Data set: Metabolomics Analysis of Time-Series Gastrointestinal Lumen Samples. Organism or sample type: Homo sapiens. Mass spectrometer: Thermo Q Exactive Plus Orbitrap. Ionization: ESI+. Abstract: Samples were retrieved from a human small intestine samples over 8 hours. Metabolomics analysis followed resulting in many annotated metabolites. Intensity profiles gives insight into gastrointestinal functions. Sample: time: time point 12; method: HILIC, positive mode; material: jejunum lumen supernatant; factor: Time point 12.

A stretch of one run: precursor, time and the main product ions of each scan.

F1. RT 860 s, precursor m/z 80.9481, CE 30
54.034 23
80.948 100

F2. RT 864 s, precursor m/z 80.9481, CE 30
53.039 26
65.994 26
80.948 100

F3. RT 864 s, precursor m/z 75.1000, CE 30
69.418 1
75.100 100

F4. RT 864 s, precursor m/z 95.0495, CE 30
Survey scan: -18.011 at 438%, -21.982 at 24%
67.054 14
95.049 100

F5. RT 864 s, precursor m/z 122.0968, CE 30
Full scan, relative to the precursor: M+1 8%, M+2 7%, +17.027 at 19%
79.054 2
122.097 100

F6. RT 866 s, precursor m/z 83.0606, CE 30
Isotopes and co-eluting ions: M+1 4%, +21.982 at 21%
56.050 3
83.061 100

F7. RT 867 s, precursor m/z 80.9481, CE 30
79.054 38
80.948 100

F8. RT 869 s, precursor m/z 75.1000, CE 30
75.100 100

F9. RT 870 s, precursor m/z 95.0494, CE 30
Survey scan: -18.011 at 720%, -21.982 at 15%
67.054 22
95.050 100

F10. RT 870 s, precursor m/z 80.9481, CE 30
53.039 25
54.034 24
79.054 22
80.948 100

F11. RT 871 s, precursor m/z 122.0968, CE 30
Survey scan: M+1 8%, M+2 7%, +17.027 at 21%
79.055 1
122.097 100

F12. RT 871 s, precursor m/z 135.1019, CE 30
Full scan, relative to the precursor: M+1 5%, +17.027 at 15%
73.065 100

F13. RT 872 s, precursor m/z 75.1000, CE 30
75.100 100

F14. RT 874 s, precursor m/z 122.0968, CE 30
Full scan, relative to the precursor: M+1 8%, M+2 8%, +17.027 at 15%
79.054 1
122.097 100

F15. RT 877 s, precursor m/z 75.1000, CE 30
50.084 1
57.166 1
75.100 100

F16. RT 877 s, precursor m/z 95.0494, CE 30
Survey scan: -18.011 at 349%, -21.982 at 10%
67.054 24
95.049 100

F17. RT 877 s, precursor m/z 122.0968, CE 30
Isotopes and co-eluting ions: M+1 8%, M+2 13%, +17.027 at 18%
79.054 1
122.097 100

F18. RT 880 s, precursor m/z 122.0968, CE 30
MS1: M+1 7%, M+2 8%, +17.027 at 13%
79.055 1
122.097 100

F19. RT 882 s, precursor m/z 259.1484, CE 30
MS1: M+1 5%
77.847 85
109.356 100

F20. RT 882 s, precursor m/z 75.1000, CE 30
55.950 1
75.100 100

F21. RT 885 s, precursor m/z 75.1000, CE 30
53.461 1
54.553 1
55.503 1
63.575 1
75.100 100

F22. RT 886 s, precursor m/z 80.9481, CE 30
54.034 78
79.054 90
79.085 54
80.948 100

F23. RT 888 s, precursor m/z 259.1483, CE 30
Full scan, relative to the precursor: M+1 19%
78.514 66
130.570 71
146.043 82
154.924 63
199.550 100
204.167 70

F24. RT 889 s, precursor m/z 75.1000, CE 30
50.734 1
75.100 100

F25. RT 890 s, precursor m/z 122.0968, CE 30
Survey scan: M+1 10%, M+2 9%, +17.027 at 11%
79.054 1
122.097 100

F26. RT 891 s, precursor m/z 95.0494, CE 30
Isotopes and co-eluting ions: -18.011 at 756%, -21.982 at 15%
67.055 16
95.049 100

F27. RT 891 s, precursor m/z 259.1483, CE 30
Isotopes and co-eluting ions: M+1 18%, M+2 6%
57.748 49
83.920 47
96.922 50
109.402 50
120.718 48
130.763 51
175.566 55
199.556 100

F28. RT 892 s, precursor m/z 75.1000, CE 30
60.483 1
75.100 100

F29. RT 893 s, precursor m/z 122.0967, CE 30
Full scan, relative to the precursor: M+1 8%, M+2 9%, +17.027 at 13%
79.055 1
122.097 100

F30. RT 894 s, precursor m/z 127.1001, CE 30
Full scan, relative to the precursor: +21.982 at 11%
55.557 86
92.906 90
107.176 100
118.673 89

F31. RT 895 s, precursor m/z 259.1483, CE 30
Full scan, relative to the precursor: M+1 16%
59.608 100
128.780 95
136.324 99

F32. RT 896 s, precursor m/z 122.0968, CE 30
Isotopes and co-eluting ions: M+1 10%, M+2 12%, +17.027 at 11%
79.054 1
122.097 100

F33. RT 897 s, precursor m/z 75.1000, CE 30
60.878 1
75.100 100

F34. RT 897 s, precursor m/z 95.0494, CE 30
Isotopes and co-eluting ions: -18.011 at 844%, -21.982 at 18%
67.055 38
95.049 100

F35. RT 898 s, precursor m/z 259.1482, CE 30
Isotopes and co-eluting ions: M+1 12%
58.582 29
64.863 28
69.434 28
73.723 28
76.827 27
89.360 28
151.720 33
199.560 100

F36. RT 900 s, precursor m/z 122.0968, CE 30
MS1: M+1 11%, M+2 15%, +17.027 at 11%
79.054 1
122.097 100

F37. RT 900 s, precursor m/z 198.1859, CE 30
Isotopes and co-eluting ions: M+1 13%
83.086 1
97.102 1
198.186 100
